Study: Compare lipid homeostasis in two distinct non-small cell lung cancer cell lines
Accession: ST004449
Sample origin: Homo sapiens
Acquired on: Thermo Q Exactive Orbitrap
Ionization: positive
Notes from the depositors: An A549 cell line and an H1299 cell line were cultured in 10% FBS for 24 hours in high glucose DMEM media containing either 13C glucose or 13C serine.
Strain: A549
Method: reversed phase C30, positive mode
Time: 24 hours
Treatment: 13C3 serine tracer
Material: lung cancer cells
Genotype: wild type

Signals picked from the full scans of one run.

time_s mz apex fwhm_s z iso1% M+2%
1373 998.922 2.1e5 9 - - -
1374 990.790 4.2e5 9 - - -
1374 924.798 2.8e5 15 1 53 -
1374 777.719 2.2e5 8 - - -
1374 1044.954 2.0e5 48 - - -
1374 1000.874 1.6e5 25 - - -
1374 232.096 1.6e5 22 - - -
1374 533.230 1.5e5 6 - - -
1375 896.770 4.2e5 9 - - -
1375 1313.194 1.8e5 47 - - -
1375 1009.968 1.5e5 21 - - -
1376 577.949 1.9e5 36 - - -
1376 433.343 1.7e5 5 - - -
1377 847.758 4.5e5 12 - - -
1377 999.870 2.9e5 42 - - -
1377 923.789 2.3e5 11 - - -
1377 788.723 1.7e5 9 - - -
1377 402.357 1.7e5 34 - - -
1377 695.694 1.6e5 19 - - -
1377 356.279 1.5e5 17 - - -
1377 991.791 3.6e5 8 1 85 -
1377 1247.165 1.6e5 6 - - -
1378 918.707 2.4e5 7 - - -
1378 772.692 2.0e5 70 - - -
1379 874.785 4.6e5 16 - - -
1379 478.402 1.9e5 12 - - -
1379 851.620 1.8e5 23 - - -
1379 326.262 1.6e5 25 - - -
1379 643.604 1.5e5 5 - - -
1380 824.763 2.0e5 14 - - -
1380 723.709 1.6e5 15 - - -
1381 799.739 2.1e5 10 - - -
1381 664.510 1.8e5 14 - - -
1381 283.175 1.5e5 41 - - -
1382 519.405 3.1e5 8 - - -
1382 635.489 2.6e5 12 - - -
1382 609.593 1.7e5 88 - - -
1382 1022.764 1.4e5 19 - - -
1383 959.947 2.0e5 6 1 87 -
1383 651.666 1.6e5 13 - - -
1383 441.297 1.5e5 36 - - -
1384 341.305 3.6e5 7 - - -
1384 724.729 2.3e5 28 - - -
1384 784.730 1.7e5 6 - - -
1384 736.542 1.6e5 15 - - -
1385 1024.975 4.8e5 12 1 95 -
1385 976.832 4.6e5 9 1 92 44
1385 947.743 2.4e5 7 - - -
1385 773.729 1.9e5 75 - - -
1385 384.274 1.8e5 13 - - -
1385 811.758 1.6e5 4 - - -
1386 905.697 1.6e5 5 - - -
1386 551.240 1.6e5 9 - - -
1388 996.833 4.1e5 18 1 88 -
1388 421.299 1.8e5 9 - - -
1388 1048.848 1.7e5 7 - - -
1388 223.063 1.6e5 20 - - -
1388 789.613 1.6e5 21 - - -
1388 964.833 1.5e5 6 - - -
1389 992.804 2.1e5 12 - - -
1389 386.196 2.1e5 20 - - -
1389 974.818 1.8e5 21 - - -
1389 789.723 1.7e5 38 - - -
1389 943.716 1.5e5 4 - - -
1389 1140.858 1.4e5 6 - - -
1389 752.712 1.4e5 5 - - -
1389 726.689 2.9e5 5 - - -
1389 606.468 2.4e5 51 - - -
1389 837.773 2.4e5 19 - - -
1389 936.802 2.3e5 9 - - -
1389 368.388 2.3e5 74 - - -
1389 919.775 2.0e5 7 - - -
1389 399.347 1.8e5 9 - - -
1389 781.692 1.7e5 6 - - -
1389 721.557 1.6e5 5 - - -
1390 994.817 2.8e5 21 1 84 -
1390 272.223 2.0e5 62 - - -
1390 548.426 2.0e5 22 - - -
1390 402.357 1.9e5 34 - - -
1390 651.640 1.8e5 27 - - -
1390 720.622 1.7e5 9 - - -
1390 330.162 1.6e5 56 - - -
1390 490.385 1.5e5 10 - - -
1390 1247.167 1.5e5 8 - - -
1391 705.583 3.7e5 6 1 48 -
1391 1070.851 2.8e5 21 - - -
1391 694.496 2.0e5 28 - - -
1391 740.660 1.9e5 6 - - -
1391 801.728 1.9e5 14 - - -
1391 927.815 1.7e5 5 - - -
1391 297.082 1.7e5 10 - - -
1391 1023.847 1.6e5 8 - - -
1392 872.769 4.0e5 20 - - -
1392 812.706 1.8e5 28 - - -
1393 1009.968 2.1e5 14 - - -
1393 421.322 2.0e5 48 - - -
1393 712.720 1.7e5 9 - - -
1394 1278.166 2.8e5 9 1 86 -
1394 1091.858 2.6e5 7 - - -
1394 777.719 2.6e5 12 - - -
